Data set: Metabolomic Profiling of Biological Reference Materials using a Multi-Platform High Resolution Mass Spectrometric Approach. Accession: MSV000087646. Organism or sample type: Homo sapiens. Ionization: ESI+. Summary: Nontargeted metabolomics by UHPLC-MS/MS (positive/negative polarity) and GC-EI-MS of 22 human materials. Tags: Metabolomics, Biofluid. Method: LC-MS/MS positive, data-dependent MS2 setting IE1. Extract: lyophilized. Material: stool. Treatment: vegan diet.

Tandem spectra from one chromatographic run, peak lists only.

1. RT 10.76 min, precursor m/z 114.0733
55.0545/2 71.0292/4 71.9903/3 72.0808/5 72.9372/27 73.0468/23 79.0210/2 86.0712/4 90.9477/17 91.0574/100 93.0367/2 108.9585/5

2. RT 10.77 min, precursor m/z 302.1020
162.0552/2 200.0703/3 210.0894/2 214.0857/9 228.1007/10 238.2169/2 242.0791/6 242.1010/3 255.1122/3 256.0945/100 256.1158/29 256.1743/3 266.2086/3 274.1034/4 284.0901/41 284.1191/4 302.0999/90

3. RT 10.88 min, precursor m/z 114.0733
71.0291/3 72.0808/5 72.9371/25 73.0468/24 86.0712/3 90.9476/17 91.0573/100 93.0365/2 108.9583/4

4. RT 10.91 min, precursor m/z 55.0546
51.0233/1 53.0026/19 53.0389/36 55.0545/100

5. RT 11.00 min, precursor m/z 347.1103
126.0908/4 133.0650/4 149.0598/6 154.0861/39 179.0693/3 191.0709/4 243.0857/12 244.0340/3 255.1743/6 283.1697/5 288.1213/94 297.1235/4 299.0923/3 301.1522/7 301.1827/4 329.1071/6 329.1454/5 347.1102/100

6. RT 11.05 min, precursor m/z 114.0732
71.0290/3 72.0808/7 72.9371/29 73.0468/24 86.0712/5 90.9477/17 91.0573/100 108.9582/5

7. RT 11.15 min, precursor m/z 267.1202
95.0492/2 105.0697/1 107.0490/2 107.0855/1 121.1012/1 147.1169/1 161.1314/1 165.0550/1 203.1069/1 221.0965/2 231.1378/2 232.9525/1 239.1781/2 249.0911/3 249.1122/1 249.1480/2 249.1850/1 267.1201/100

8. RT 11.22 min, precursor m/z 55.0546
50.0156/1 53.0026/17 53.0390/38 55.0546/100

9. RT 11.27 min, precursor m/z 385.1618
64.9174/1 87.0439/1 89.0597/2 111.1047/1 126.0909/1 160.0455/1 200.1280/1 217.8302/1 367.2133/2 367.3349/2 385.1621/100

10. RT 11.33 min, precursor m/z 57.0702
53.0026/100

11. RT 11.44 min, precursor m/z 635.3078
55.0515/2 89.0597/4 126.0914/4 235.9968/3 343.1282/17 510.2236/100 516.4073/3 635.3062/57

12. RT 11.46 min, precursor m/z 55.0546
51.0233/2 53.0026/22 53.0390/38 55.0546/100

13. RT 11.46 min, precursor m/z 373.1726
271.0962/3 281.0804/6 313.1068/48 341.1468/2 355.1173/100 373.1720/16

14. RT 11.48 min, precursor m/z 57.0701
53.0026/100

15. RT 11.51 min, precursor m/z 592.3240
51.9147/2 89.0595/3 299.1379/5 300.1407/5 343.1651/72 344.1685/100 344.2125/3 466.2335/11 467.2370/45 468.2469/10 574.3578/4 592.3175/92

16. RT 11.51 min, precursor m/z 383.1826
55.0546/3 83.0856/4 126.0918/10 180.0654/20 208.0402/2 208.0605/90 208.0812/3 226.0478/3 226.0710/100 365.1921/3

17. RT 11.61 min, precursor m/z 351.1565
83.0856/5 126.0908/14 148.0757/4 166.0858/11 194.0807/12 231.1110/9 253.1935/6 259.1070/11 273.1232/100 291.1325/8 301.1183/50 301.1528/5 309.1787/5 315.1942/10 319.1278/34 319.1649/9 333.1679/6 333.2029/25

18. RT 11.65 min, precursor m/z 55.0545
51.0232/2 53.0025/17 53.0389/38 55.0546/100

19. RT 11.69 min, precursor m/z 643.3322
126.0915/4 148.0755/4 154.0861/7 166.0861/14 184.0968/6 231.1489/3 273.1595/38 275.1388/6 291.1700/100 309.1796/6 317.1486/5 393.1651/3

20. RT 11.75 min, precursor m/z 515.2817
76.9640/1 103.1222/1 126.0912/1 192.2292/1 301.1541/2 335.2168/2 344.1750/5 437.2352/31 438.2378/3 447.9304/1 468.2485/12 469.2531/2 497.2808/2 515.2819/100

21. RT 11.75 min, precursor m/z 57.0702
53.0026/100

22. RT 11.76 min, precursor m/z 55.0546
51.0233/2 53.0026/16 53.0389/38 55.0546/100

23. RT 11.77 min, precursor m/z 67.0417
50.5116/20 50.8288/17 53.0026/40 65.0388/100

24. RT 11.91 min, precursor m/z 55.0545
51.0233/2 53.0025/18 53.0389/40 55.0545/100

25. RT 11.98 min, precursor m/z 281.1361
85.0648/4 92.0811/5 95.0851/3 111.0805/2 119.0863/2 137.0784/3 199.1478/3 236.9824/2 245.1537/7 263.0486/5 263.0796/6 263.1639/6 281.1359/100

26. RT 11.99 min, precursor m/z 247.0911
81.0698/2 93.0695/2 95.0850/2 118.0774/2 119.0856/2 131.0853/2 145.1008/3 173.0961/3 185.1314/2 187.1494/3 192.0413/2 201.1273/4 201.1633/3 229.0853/3 229.1225/3 229.1586/4 237.1065/2 247.0919/100

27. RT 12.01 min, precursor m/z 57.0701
53.0026/100

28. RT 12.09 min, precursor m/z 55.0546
51.0234/2 53.0026/19 53.0389/33 55.0546/100

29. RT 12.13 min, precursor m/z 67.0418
50.2323/15 53.0025/36 53.6429/16 59.9152/16 65.0388/100

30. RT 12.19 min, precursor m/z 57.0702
53.0025/100

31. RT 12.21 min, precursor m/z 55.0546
51.0233/2 53.0026/16 53.0389/39 55.0545/100

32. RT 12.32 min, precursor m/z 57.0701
53.0026/100

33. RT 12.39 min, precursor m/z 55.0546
51.0233/2 53.0026/15 53.0137/2 53.0389/37 55.0546/100

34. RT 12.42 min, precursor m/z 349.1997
69.0701/4 81.0700/5 149.0960/3 215.1059/3 239.1791/7 251.1316/3 257.1899/57 263.1270/4 275.1271/3 285.1849/16 289.1544/3 295.1686/4 303.1952/39 313.1794/7 313.2147/4 331.1910/20 331.2256/5 349.1973/100

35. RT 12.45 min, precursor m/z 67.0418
52.9767/14 53.0025/24 61.2153/15 65.0387/100

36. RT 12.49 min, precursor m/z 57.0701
53.0025/100

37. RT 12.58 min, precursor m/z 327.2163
81.0699/21 89.0596/48 93.0701/11 95.0858/13 97.1014/11 107.0854/21 119.0857/14 121.1011/25 125.0961/14 133.0863/35 133.1012/14 189.1122/21 199.1483/12 235.1689/16 273.1852/47 291.1951/87 309.2068/21 327.2125/100

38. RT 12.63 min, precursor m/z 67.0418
51.4683/15 53.0025/30 54.2150/16 55.2588/16 62.0276/16 65.0388/100

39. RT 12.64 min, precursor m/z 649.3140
206.0786/6 273.1595/3 297.1566/10 313.1531/2 315.1695/3 331.1624/100 341.1470/13 357.1809/4 359.1579/7 506.2695/4 524.2759/11 631.3504/4

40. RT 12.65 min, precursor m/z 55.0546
51.0233/1 53.0025/17 53.0389/38 55.0545/100

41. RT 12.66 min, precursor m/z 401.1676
72.0807/2 200.1283/8 201.1310/7 273.1503/2 325.1153/3 325.1519/43 341.1451/2 348.2892/2 365.2803/3 369.0939/3 369.1416/100 373.1714/2 383.2190/2 383.2911/5 401.1649/67

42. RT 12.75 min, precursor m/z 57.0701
53.0025/100

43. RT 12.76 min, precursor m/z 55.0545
51.0232/1 53.0026/18 53.0389/35 55.0545/100

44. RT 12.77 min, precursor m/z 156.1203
69.0698/3 72.9371/4 77.0417/10 87.0620/3 90.9473/3 93.0369/7 95.0493/6 96.0523/17 97.0648/4 105.0730/100 115.9634/3 123.0836/3 128.0792/3 128.0887/3 131.9742/5 132.9754/3 133.1043/32 138.0919/5

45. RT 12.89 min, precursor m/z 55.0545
53.0026/16 53.0389/33 55.0546/100

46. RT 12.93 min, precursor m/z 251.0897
205.1336/3 222.0910/2 223.0946/45 233.1543/3 251.0897/100

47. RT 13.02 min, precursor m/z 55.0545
51.0233/2 53.0025/18 53.0389/38 55.0546/100

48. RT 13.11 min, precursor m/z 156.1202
72.9370/6 77.0417/6 81.0001/3 93.0365/6 95.0492/5 95.0855/3 96.0525/15 96.0888/7 98.0682/3 105.0730/100 110.1043/3 113.9639/6 114.9666/3 121.0677/4 128.0789/5 131.9740/4 132.9758/3 133.1042/33

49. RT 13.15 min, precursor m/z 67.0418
53.0025/37 53.3725/12 60.8682/15 65.0388/100

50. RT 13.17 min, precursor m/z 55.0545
51.0233/2 53.0025/16 53.0389/35 55.0545/100

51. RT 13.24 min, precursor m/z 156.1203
72.9371/20 73.9375/7 77.0417/9 90.9475/12 91.9482/6 93.0367/6 95.0491/6 96.0524/19 105.0730/100 113.9637/20 114.9652/19 115.9641/4 121.0677/3 123.0833/5 128.0787/6 131.9742/14 132.9765/16 133.1043/35

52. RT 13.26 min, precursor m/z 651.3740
83.0854/4 150.0914/8 234.1123/7 275.1747/11 343.1658/6 359.1951/5 365.1835/5 383.1966/22 401.2065/24 466.2707/12 484.2815/8 490.2678/10 508.2793/41 526.2109/5 526.2905/100 591.3514/4 633.3588/4 651.3752/67

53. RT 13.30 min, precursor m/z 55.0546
51.0233/2 53.0025/16 53.0389/36 55.0545/100

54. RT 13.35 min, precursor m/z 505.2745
81.0698/3 85.0645/2 92.0781/3 95.0853/5 99.0804/2 107.0854/3 109.1011/5 121.1012/3 135.1169/3 145.1010/2 148.0042/4 159.1171/3 184.0733/9 253.1401/6 275.1226/100 387.2495/3 487.2713/10 505.2765/57

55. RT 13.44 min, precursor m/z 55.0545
52.4004/2 53.0025/14 53.0390/30 55.0546/100

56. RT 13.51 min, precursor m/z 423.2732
81.0698/94 95.0854/75 99.0806/72 109.1011/54 119.0854/42 121.1013/47 133.1011/60 149.0963/77 149.1330/55 184.0731/100 189.1272/47 203.1801/47 219.1378/57 351.2318/48 359.2610/47 369.2428/69 387.2542/65 405.2695/94

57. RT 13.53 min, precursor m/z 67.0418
51.1434/10 53.0025/22 53.0281/11 54.0436/11 56.0998/10 65.0388/100

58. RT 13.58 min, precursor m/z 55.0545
53.0025/12 53.0389/44 55.0546/100

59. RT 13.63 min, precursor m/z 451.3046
69.0698/50 81.0699/81 85.0647/70 95.0856/79 99.0804/58 109.1012/83 119.0857/61 121.1012/54 133.1013/75 135.1165/62 145.1012/46 159.1165/53 173.1324/57 184.0734/100 369.2073/47 397.2710/48 415.3207/75 433.3063/51

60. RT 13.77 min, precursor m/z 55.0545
51.9515/3 53.0025/15 53.0389/40 55.0546/100

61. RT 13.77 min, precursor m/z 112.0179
59.9305/3 70.9419/14 70.9580/3 79.9967/3 88.0041/5 88.9524/12 89.0019/73 97.0095/6 98.0072/100 107.0126/11 110.0255/6

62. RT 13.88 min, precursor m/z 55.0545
50.1084/1 50.1328/1 51.0233/2 53.0026/19 53.0389/37 55.0546/100

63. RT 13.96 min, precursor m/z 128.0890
59.0314/5 61.0107/3 62.9899/11 75.0261/5 77.0417/92 79.0210/5 81.0003/16 87.0622/2 93.0366/35 95.0522/2 96.9951/7 100.0576/2 105.0730/100 111.0918/2 121.0679/3 123.0836/3 128.0890/9

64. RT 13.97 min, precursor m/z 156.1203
77.0417/10 87.0622/3 93.0368/5 105.0731/100 121.0679/3 123.0836/3 133.1044/35

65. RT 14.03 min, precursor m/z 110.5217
68.0498/2 69.0449/2 70.0653/4 72.9371/4 77.9985/4 78.9985/2 87.0040/100 88.0042/50 90.9477/3 96.0093/26 97.0095/75 106.0148/11 108.0275/3

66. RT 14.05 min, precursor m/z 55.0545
53.0025/15 53.0390/31 55.0546/100

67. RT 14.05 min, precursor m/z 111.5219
57.9349/4 59.9305/2 68.0496/2 70.0652/11 70.9419/5 71.0604/3 78.9985/4 79.9966/2 85.0760/2 88.0042/89 88.9522/3 89.0019/63 97.0096/100 98.0072/76 106.0149/12 107.0125/9 109.0278/6

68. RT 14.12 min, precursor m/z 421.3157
57.0702/2 71.0855/2 81.0700/2 95.0856/4 97.1014/3 155.0650/2 184.0729/18 213.1648/2 215.1802/4 349.2860/3 367.3000/7 376.2590/100 385.3123/12 394.2661/3 403.3208/4 421.3156/4

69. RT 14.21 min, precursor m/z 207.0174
115.9640/100 116.9720/4 133.9747/45 142.9750/3 156.9906/6 158.0109/5 161.1318/2 165.9910/14 184.0015/29 189.1642/2

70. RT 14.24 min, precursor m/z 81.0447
53.0390/4 54.0342/100 79.0543/18 81.0448/50

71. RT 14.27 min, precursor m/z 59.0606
53.2917/2 56.2320/2 59.0606/100

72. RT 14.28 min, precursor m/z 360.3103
92.0800/84 119.0224/70 135.1167/88 191.1782/100 307.0412/93

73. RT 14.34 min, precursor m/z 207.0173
115.9640/100 116.9718/3 133.9746/48 142.9754/2 156.9903/5 158.0106/2 165.9908/9 184.0015/31

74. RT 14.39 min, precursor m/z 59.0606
59.0494/38 59.0606/100 59.0687/18
